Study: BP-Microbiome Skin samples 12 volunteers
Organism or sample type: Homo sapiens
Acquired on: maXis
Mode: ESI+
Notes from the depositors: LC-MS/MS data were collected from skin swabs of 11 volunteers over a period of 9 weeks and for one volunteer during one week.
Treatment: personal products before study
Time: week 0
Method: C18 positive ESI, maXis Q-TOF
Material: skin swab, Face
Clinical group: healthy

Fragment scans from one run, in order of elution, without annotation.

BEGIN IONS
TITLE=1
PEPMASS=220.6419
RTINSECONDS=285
200.127 100
191.131 37
209.133 33
200.190 33
217.123 30
183.174 29
89.966 28
206.225 28
194.199 23
179.017 19
185.073 16
199.072 10
200.784 10
217.240 9
END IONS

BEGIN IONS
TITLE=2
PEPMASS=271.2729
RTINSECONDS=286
240.233 100
241.236 48
200.128 42
181.127 33
177.168 31
248.997 30
211.211 28
255.904 27
97.065 23
241.269 22
249.964 18
227.124 15
245.116 15
128.950 9
246.238 9
END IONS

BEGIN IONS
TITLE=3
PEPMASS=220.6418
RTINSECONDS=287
200.126 100
209.140 31
191.124 27
208.214 25
142.022 24
219.122 20
175.110 17
184.179 17
201.006 16
159.084 15
163.035 15
162.004 14
201.173 14
201.192 9
201.122 9
212.247 5
END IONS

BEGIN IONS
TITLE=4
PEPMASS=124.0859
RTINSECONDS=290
124.085 100
82.018 37
111.099 10
END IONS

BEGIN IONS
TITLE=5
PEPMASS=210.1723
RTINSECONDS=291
131.015 100
80.948 98
82.025 98
130.083 95
165.162 94
100.102 89
193.162 89
152.024 87
192.226 87
138.124 71
151.987 60
192.930 53
157.023 50
191.802 29
END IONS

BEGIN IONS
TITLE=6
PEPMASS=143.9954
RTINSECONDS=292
131.961 100
103.957 70
125.985 56
84.958 40
121.963 40
83.089 38
127.002 37
143.993 35
END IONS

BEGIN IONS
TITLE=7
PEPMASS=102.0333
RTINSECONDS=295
88.023 100
97.027 92
79.016 48
84.955 45
END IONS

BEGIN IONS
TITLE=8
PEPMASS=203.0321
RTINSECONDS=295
143.994 100
97.996 86
181.119 83
180.016 76
184.981 68
189.119 68
139.003 62
197.007 62
193.082 59
161.094 58
109.068 56
162.997 51
186.107 50
END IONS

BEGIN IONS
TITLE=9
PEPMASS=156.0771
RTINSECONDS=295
156.081 100
113.080 45
109.097 44
126.101 40
144.060 40
END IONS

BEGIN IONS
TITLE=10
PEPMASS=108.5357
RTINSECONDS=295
97.027 100
96.006 82
98.015 77
END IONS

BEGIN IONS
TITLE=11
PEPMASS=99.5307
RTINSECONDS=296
97.028 100
88.022 57
97.008 29
79.018 21
88.083 6
END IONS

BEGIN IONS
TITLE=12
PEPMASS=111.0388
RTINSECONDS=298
99.013 100
100.033 97
100.013 67
87.008 53
96.010 48
91.026 43
97.989 35
END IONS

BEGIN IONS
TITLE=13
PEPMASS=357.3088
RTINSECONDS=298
254.246 100
255.250 37
300.119 23
343.115 21
107.086 19
313.919 19
197.938 17
140.074 17
179.106 16
232.204 16
242.057 16
304.173 16
244.864 15
197.991 15
287.071 14
142.091 13
181.987 13
273.941 13
312.031 12
282.058 12
298.953 12
331.234 11
332.208 10
314.053 8
169.024 8
220.933 7
355.030 7
297.234 5
END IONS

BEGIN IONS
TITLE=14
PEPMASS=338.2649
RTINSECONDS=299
338.261 100
210.109 38
273.138 38
321.213 35
297.923 29
151.094 29
224.204 28
155.044 27
303.078 27
315.980 27
258.912 27
295.184 27
319.189 26
306.103 22
282.014 22
270.857 21
226.107 20
278.281 20
192.957 19
223.984 18
145.102 17
311.048 15
321.117 5
END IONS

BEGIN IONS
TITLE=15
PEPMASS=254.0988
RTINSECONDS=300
254.102 100
163.117 58
213.013 51
172.096 50
174.101 43
88.046 42
232.022 41
239.146 40
214.014 40
226.083 36
151.975 33
244.140 30
163.147 29
152.969 28
154.043 28
188.084 26
187.112 21
169.992 20
END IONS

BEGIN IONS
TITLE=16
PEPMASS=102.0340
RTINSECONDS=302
79.015 100
88.023 73
99.531 65
84.963 39
81.522 35
91.544 30
88.521 28
90.526 24
88.190 6
END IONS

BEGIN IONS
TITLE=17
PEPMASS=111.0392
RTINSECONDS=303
99.021 100
79.018 80
96.010 80
102.065 75
END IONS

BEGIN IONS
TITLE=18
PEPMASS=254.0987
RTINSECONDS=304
172.103 100
254.101 70
225.086 36
226.152 28
136.979 27
153.112 26
210.839 25
175.144 24
238.799 23
232.028 22
152.935 22
186.112 22
231.934 21
236.944 18
227.127 16
237.152 16
116.992 9
241.075 7
END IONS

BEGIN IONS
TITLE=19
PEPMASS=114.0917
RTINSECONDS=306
114.091 100
114.054 15
113.037 12
114.153 11
END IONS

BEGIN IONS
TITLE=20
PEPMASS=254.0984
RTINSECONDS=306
172.097 100
254.102 67
237.225 47
164.139 43
252.226 42
194.083 37
194.108 37
185.011 35
97.104 34
83.083 33
213.006 31
252.251 30
233.010 27
239.159 22
195.170 19
END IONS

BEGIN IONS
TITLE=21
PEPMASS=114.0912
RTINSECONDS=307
114.090 100
96.078 14
END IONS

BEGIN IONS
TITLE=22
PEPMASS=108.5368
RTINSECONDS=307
98.009 100
96.010 91
89.942 86
END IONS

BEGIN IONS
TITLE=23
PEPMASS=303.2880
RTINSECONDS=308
222.160 100
155.182 93
268.265 78
220.927 76
246.122 76
256.264 71
251.226 69
285.279 68
250.247 66
111.099 65
257.918 65
206.994 63
107.063 62
286.275 62
285.181 56
239.232 54
181.957 38
164.108 32
272.003 19
END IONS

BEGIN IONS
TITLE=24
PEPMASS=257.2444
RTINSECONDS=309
153.006 100
89.062 92
111.045 92
132.077 91
103.076 86
187.164 80
236.106 68
234.006 65
239.131 62
182.980 61
206.037 58
234.980 53
198.906 38
205.860 38
182.123 26
217.003 16
131.110 15
END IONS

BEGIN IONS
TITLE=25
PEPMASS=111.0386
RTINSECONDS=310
87.005 100
99.015 95
88.020 43
100.029 42
97.025 40
111.038 40
79.030 39
98.109 25
106.137 21
END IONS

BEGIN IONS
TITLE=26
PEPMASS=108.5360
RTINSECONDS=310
87.005 100
79.017 46
106.033 33
98.019 30
99.945 29
86.004 28
98.970 8
END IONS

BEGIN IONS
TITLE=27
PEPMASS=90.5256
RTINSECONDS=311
79.016 100
88.524 71
88.024 62
90.525 54
END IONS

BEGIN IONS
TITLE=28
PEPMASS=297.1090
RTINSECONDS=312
142.936 100
297.109 52
257.247 45
112.059 43
135.085 39
222.193 39
185.076 38
246.987 31
254.967 30
221.157 29
235.133 29
123.112 28
136.071 28
164.037 28
258.247 28
257.982 27
239.235 27
155.029 22
256.888 22
191.070 21
237.106 18
END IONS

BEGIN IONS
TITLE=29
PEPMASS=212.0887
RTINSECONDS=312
212.089 100
83.024 53
131.090 52
192.127 45
172.985 39
82.021 37
195.126 37
201.034 37
195.170 36
123.114 35
130.088 25
194.967 20
END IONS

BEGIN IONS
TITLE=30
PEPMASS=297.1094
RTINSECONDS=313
142.937 100
297.111 38
103.082 35
174.101 28
180.013 25
258.246 25
239.235 23
283.180 22
97.100 22
160.953 22
184.101 21
105.067 20
279.057 19
256.223 18
181.092 17
279.227 15
144.867 12
251.122 12
262.253 11
235.212 9
133.059 5
END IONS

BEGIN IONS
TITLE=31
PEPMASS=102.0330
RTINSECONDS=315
88.023 100
79.017 76
97.026 61
89.021 28
90.017 28
100.041 26
88.884 19
100.098 15
END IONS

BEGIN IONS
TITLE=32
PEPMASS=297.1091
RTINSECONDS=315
280.265 100
89.064 56
142.941 54
240.165 54
239.235 50
257.243 50
245.150 48
165.067 46
255.120 46
256.907 46
281.268 46
254.964 45
275.136 45
277.214 45
262.259 42
255.059 40
275.252 35
281.134 35
198.105 34
159.085 29
235.923 28
258.250 27
295.198 25
263.229 22
138.103 13
133.066 12
END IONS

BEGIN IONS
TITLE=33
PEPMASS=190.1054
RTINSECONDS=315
190.107 100
107.069 57
167.961 47
112.959 44
118.920 43
130.083 41
155.973 41
172.972 41
87.044 40
148.089 37
174.101 37
149.955 36
186.976 35
131.935 33
131.087 29
END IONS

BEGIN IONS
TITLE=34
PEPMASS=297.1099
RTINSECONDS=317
297.112 100
280.259 58
142.941 49
155.101 26
295.198 24
133.064 22
135.110 22
137.881 20
253.107 20
170.088 20
186.078 20
125.096 18
135.082 17
264.307 14
165.062 13
252.194 12
144.927 11
275.255 8
206.994 6
END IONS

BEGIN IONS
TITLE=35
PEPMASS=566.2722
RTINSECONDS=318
297.109 100
298.113 37
297.004 18
315.118 17
142.938 17
429.035 16
564.427 16
131.069 15
260.100 15
295.130 15
178.047 14
300.123 14
314.092 14
203.004 13
254.101 13
299.111 13
158.907 13
292.938 13
465.263 13
547.348 13
297.165 12
243.153 12
194.926 12
274.882 12
107.026 11
275.143 11
447.075 11
149.102 11
338.137 10
480.344 10
313.074 9
331.238 9
316.170 8
413.260 8
298.320 7
298.156 7
END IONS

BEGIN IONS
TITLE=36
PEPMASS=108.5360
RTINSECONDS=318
98.509 100
105.016 59
99.514 57
97.516 39
END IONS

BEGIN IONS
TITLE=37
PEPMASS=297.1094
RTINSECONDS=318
297.109 100
142.940 29
280.259 25
137.095 20
147.125 17
115.071 15
239.232 15
275.267 15
148.815 15
181.116 14
195.120 14
212.212 14
125.019 14
225.139 13
252.077 13
166.160 13
256.226 12
136.071 10
157.023 10
233.225 8
END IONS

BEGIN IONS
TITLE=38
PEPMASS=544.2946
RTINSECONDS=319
275.126 100
292.148 55
507.486 35
275.177 32
489.489 30
509.359 29
294.164 27
507.324 26
291.191 24
120.955 24
276.126 24
277.125 22
275.166 21
345.203 21
284.105 20
510.504 20
246.069 20
273.040 20
542.298 20
541.299 19
500.146 19
487.209 18
528.057 18
505.338 16
520.520 16
138.964 16
369.146 15
461.976 15
237.122 14
527.267 13
320.316 11
542.489 9
133.084 9
297.117 7
END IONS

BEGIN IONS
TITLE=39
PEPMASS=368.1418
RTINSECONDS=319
268.262 100
327.112 62
154.934 38
368.140 34
291.100 30
266.243 29
213.991 28
75.078 27
268.314 27
286.354 26
345.177 23
346.130 23
193.159 22
154.952 22
307.315 21
328.123 21
89.987 20
265.281 18
345.125 18
259.238 17
350.160 17
309.102 17
352.237 17
148.987 16
136.916 15
130.058 15
136.935 15
295.177 14
363.087 14
293.094 14
229.941 12
350.132 11
350.146 11
333.256 10
294.331 9
324.023 9
END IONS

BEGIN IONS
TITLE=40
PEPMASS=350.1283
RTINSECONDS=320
172.941 100
327.116 63
154.944 43
298.919 43
306.155 41
196.926 40
179.986 36
213.933 35
272.869 33
149.099 31
331.303 31
158.922 30
290.842 28
330.117 28
327.144 28
201.068 27
272.836 27
333.310 27
214.157 27
309.112 27
239.146 24
136.920 23
328.119 23
291.096 22
345.134 22
334.291 22
190.952 18
347.137 18
345.742 17
332.125 16
314.275 14
336.690 7
END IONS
